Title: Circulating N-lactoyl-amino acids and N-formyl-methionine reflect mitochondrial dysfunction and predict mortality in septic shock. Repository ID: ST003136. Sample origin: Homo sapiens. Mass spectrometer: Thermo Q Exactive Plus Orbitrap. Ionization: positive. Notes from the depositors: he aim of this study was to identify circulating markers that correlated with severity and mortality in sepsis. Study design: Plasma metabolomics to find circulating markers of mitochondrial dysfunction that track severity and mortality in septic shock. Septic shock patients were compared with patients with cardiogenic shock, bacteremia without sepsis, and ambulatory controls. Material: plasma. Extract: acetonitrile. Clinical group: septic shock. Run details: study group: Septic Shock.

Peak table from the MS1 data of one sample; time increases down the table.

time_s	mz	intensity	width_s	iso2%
187	200.054	8.1e4	5	-
189	138.043	3.7e5	6	-
189	503.988	1.9e5	20	-
190	379.193	2.5e5	10	-
190	396.162	2.3e5	6	-
190	273.084	1.7e5	5	-
190	248.077	1.3e5	7	-
190	195.099	1.1e5	4	-
190	489.646	1.0e5	11	-
190	725.453	5.6e4	19	-
190	747.466	5.0e4	7	-
190	494.332	4.6e4	36	-
190	430.316	4.6e4	5	-
191	759.286	7.3e5	37	-
191	313.132	5.9e5	11	-
191	257.113	5.3e5	9	-
191	360.166	5.2e5	7	-
191	158.117	4.9e5	7	-
191	121.032	4.6e5	12	-
191	530.103	4.1e5	9	-
191	495.147	3.7e5	6	-
191	80.948	3.6e5	15	-
191	765.332	3.4e5	15	-
191	145.079	2.9e5	6	-
191	138.055	2.5e5	7	-
191	245.077	2.2e5	7	-
191	251.102	1.6e5	6	-
191	96.922	1.4e5	8	-
191	402.285	1.3e5	14	-
191	768.476	1.3e5	14	-
191	82.945	1.2e5	15	-
191	790.489	1.2e5	6	-
191	337.142	9.2e4	5	-
191	186.076	8.5e4	8	-
191	360.203	7.4e4	5	-
191	318.209	7.3e4	18	-
191	672.407	6.9e4	8	-
191	317.056	6.8e4	34	-
192	518.329	2.9e5	11	-
192	503.653	2.1e5	17	-
192	193.163	2.1e5	5	-
192	274.201	2.1e5	10	-
192	763.316	1.7e5	12	-
192	92.037	1.1e5	57	-
192	577.029	9.1e4	6	-
192	480.205	8.5e4	6	-
192	357.212	8.2e4	6	-
192	612.409	6.6e4	6	-
193	172.119	9.6e5	9	-
193	249.107	6.8e5	7	-
193	370.172	5.6e5	8	-
193	152.022	2.6e5	7	-
193	547.679	2.5e5	8	-
193	533.004	2.2e5	11	-
193	170.092	1.7e5	15	-
193	141.038	1.4e5	9	-
193	558.311	1.1e5	20	-
193	812.503	7.6e4	6	-
193	98.071	5.5e4	34	-
195	114.058	8.9e5	8	-
195	339.141	6.7e5	9	-
195	226.082	4.2e5	13	-
195	86.071	3.1e5	7	-
195	321.192	2.2e5	6	-
195	153.058	1.7e5	14	-
195	631.227	1.6e5	6	-
195	400.197	1.6e5	12	-
195	746.463	1.5e5	18	-
195	252.101	1.5e5	6	-
195	186.069	1.5e5	9	-
195	535.195	1.3e5	6	-
195	761.295	1.3e5	24	-
195	562.355	1.3e5	12	-
195	533.672	1.0e5	8	-
195	263.096	1.0e5	12	-
195	473.357	7.9e4	5	-
195	592.259	7.3e4	12	-
195	82.053	7.2e4	22	-
195	269.161	5.7e4	8	-
196	371.166	5.3e5	8	-
196	155.092	1.6e5	12	-
196	766.335	1.5e5	15	-
196	588.229	1.3e5	11	-
196	397.174	1.2e5	9	-
196	284.185	8.8e4	21	-
196	314.136	6.9e4	13	-
197	112.050	5.1e5	14	-
197	302.196	3.3e5	12	-
197	71.048	1.4e5	8	-
197	104.107	1.3e5	19	-
197	602.337	1.1e5	20	-
197	764.320	6.5e4	19	-
198	300.155	3.6e5	12	-
198	279.131	2.6e5	8	-
198	227.087	7.8e4	8	-
198	370.208	6.6e4	13	-
199	99.043	2.1e5	13	-
199	356.191	6.1e4	6	-
200	398.181	1.3e5	14	-
200	102.103	1.1e5	5	-
